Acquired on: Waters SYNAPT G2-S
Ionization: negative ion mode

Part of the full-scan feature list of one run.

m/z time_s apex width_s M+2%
314.104 409 7.0e2 7 -
378.012 409 6.4e2 8 -
217.017 409 6.2e2 11 -
285.040 409 6.2e2 14 -
290.999 409 4.9e2 8 -
323.148 409 3.5e2 7 -
559.110 409 3.4e2 18 -
319.029 409 2.7e2 9 -
341.160 410 3.5e3 4 -
296.186 410 2.6e3 3 -
337.038 410 2.5e3 9 -
393.028 410 2.1e3 8 -
213.149 410 1.3e3 3 -
429.212 410 8.9e2 5 -
162.022 410 7.8e2 5 -
383.044 410 5.3e2 7 -
239.129 410 3.6e2 16 -
248.128 410 2.6e2 11 -
179.035 410 2.6e2 97 -
541.025 410 2.2e2 13 -
288.127 411 2.5e3 11 -
330.138 411 1.4e3 6 -
269.175 411 1.3e3 4 -
313.071 411 1.1e3 12 -
362.069 411 8.1e2 6 -
295.153 411 7.4e2 5 -
417.213 411 7.0e2 4 -
247.010 411 6.0e2 8 -
439.196 411 4.4e2 7 -
267.123 411 3.8e2 32 -
367.012 411 3.5e2 9 -
346.164 411 3.3e2 10 -
282.139 411 2.8e2 10 -
453.145 411 2.7e2 5 -
309.133 411 2.2e2 14 -
242.139 412 3.4e3 3 -
431.229 412 2.4e3 8 -
429.248 412 1.6e3 11 -
342.135 412 7.1e2 5 -
350.165 412 3.2e2 7 -
360.058 412 3.0e2 10 -
443.229 412 2.7e2 13 -
339.053 412 2.6e2 10 -
362.143 412 2.6e2 18 -
249.115 412 2.5e2 10 -
955.450 413 1.4e3 8 25
364.997 413 1.1e3 11 -
402.170 413 1.1e3 6 -
385.086 413 1.0e3 6 -
281.139 413 9.9e2 14 -
547.239 413 8.5e2 9 -
349.163 413 4.5e2 5 -
264.125 413 4.4e2 7 -
363.017 413 3.6e2 7 -
391.176 413 2.9e2 5 -
284.121 413 2.5e2 7 -
394.004 413 2.3e2 6 -
327.216 414 1.9e3 13 -
955.454 414 1.3e3 22 27
239.165 414 8.2e2 5 -
421.161 414 8.1e2 14 -
415.095 414 7.4e2 6 -
300.125 414 6.4e2 4 -
527.049 414 5.9e2 36 -
413.218 414 5.3e2 5 -
283.154 414 5.3e2 4 -
375.015 414 4.4e2 8 -
287.150 414 3.2e2 8 -
328.112 414 2.7e2 11 -
368.151 414 2.5e2 9 -
229.143 415 1.3e3 4 -
271.155 415 1.1e3 9 -
298.052 415 6.4e2 8 -
500.225 415 5.9e2 17 -
449.221 415 3.9e2 12 -
487.195 415 3.5e2 9 -
365.162 415 3.2e2 9 -
296.617 415 2.7e2 11 -
377.175 415 2.3e2 11 -
266.139 417 1.6e3 7 -
283.118 417 1.4e3 12 -
213.022 417 9.1e2 10 -
130.965 417 4.1e2 22 -
666.318 417 3.9e2 8 -
262.145 417 3.4e2 7 -
299.186 417 3.1e2 6 -
392.990 417 3.1e2 6 -
317.035 417 2.4e2 8 -
472.983 417 2.1e2 6 -
179.071 417 2.1e2 11 -
327.107 418 1.0e3 12 -
367.140 418 7.7e2 9 -
174.955 418 6.6e2 48 -
307.118 418 5.3e2 11 -
499.217 418 4.3e2 13 -
211.095 418 4.2e2 11 -
247.099 418 3.3e2 22 -
397.059 419 1.9e3 7 -
275.004 419 1.6e3 9 -
456.168 419 8.4e2 6 -
367.175 419 4.2e2 14 -
351.218 419 4.1e2 15 -
369.154 419 3.1e2 16 -
308.125 419 3.1e2 8 -
309.170 419 2.6e2 10 -
293.014 419 2.3e2 11 -
401.217 420 2.5e3 5 -
264.123 420 6.1e2 6 -
351.108 420 5.9e2 10 -
348.184 420 3.5e2 11 -
953.435 420 3.1e2 14 -
602.230 420 2.9e2 16 -
371.209 420 2.7e2 7 -
347.187 420 2.5e2 7 -
544.295 421 1.7e3 7 -
387.202 421 1.1e3 12 -
301.164 421 8.3e2 4 -
367.049 421 6.6e2 15 -
331.248 421 5.5e2 7 -
356.153 421 5.3e2 10 -
279.159 421 4.3e2 11 -
314.051 421 3.8e2 12 -
187.007 421 3.1e2 54 -
236.057 421 3.0e2 18 -
277.111 421 2.0e2 10 -
299.095 422 1.1e3 8 -
497.076 422 6.5e2 23 -
260.988 422 4.6e2 17 -
956.442 422 2.9e2 12 -
573.126 422 2.7e2 35 -
310.201 423 3.2e3 3 -
306.132 423 8.1e2 4 -
262.108 423 6.2e2 7 -
259.027 423 4.3e2 10 -
250.144 424 1.0e3 12 -
347.165 424 9.6e2 9 -
365.197 424 5.3e2 10 -
287.044 424 3.0e2 9 -
276.126 424 2.6e2 20 -
547.014 424 2.5e2 17 -
351.016 424 2.3e2 10 -
411.978 425 5.4e2 27 -
602.222 425 2.6e2 13 -
393.156 425 2.6e2 8 -
361.166 425 2.5e2 9 -
157.086 426 3.3e3 11 -
241.017 426 7.3e2 10 -
337.041 426 4.2e2 10 -
225.074 426 2.7e2 14 -
294.115 426 2.4e2 11 -
364.182 426 2.3e2 23 -
279.124 427 1.1e3 14 -
309.206 427 5.5e2 8 -
381.028 427 4.6e2 15 -
147.045 427 4.4e2 22 -
296.616 427 2.3e2 6 -
400.145 427 2.1e2 7 -
191.074 427 2.0e2 10 -
270.170 429 3.2e3 6 -
164.071 429 1.3e3 27 -
337.038 429 5.8e2 15 -
116.035 429 4.9e2 6 -
268.156 429 4.9e2 6 -
187.097 429 2.1e2 13 -
393.192 430 3.3e3 6 -
264.124 430 1.8e3 5 -
329.233 430 1.6e3 6 -
376.997 430 1.1e3 8 -
411.202 430 8.3e2 8 -
308.127 430 5.9e2 5 -
526.036 430 5.0e2 6 -
343.142 430 3.5e2 14 -
297.039 430 3.3e2 10 -
395.008 430 3.2e2 15 -
346.987 430 2.7e2 9 -
553.102 431 1.5e3 26 -
344.154 431 1.2e3 8 -
349.162 431 4.5e2 11 -
415.197 431 3.9e2 5 -
218.996 431 3.4e2 44 -
180.912 431 3.1e2 39 -
543.047 431 2.9e2 11 -
291.036 431 2.7e2 10 -
191.019 431 2.5e2 22 -
346.168 431 2.4e2 14 -
361.131 431 2.2e2 8 -
391.152 431 2.1e2 8 -
427.070 432 3.0e3 8 -
364.997 432 8.7e2 9 -
351.054 432 7.8e2 8 -
327.090 432 7.4e2 8 -
425.182 432 7.2e2 5 -
415.236 432 4.3e2 6 -
301.080 432 4.3e2 10 -
395.137 432 3.9e2 9 -
407.170 432 3.0e2 9 -
535.048 432 2.9e2 14 -
295.155 433 2.1e3 5 -
243.159 433 1.2e3 3 -
319.121 433 9.8e2 16 -
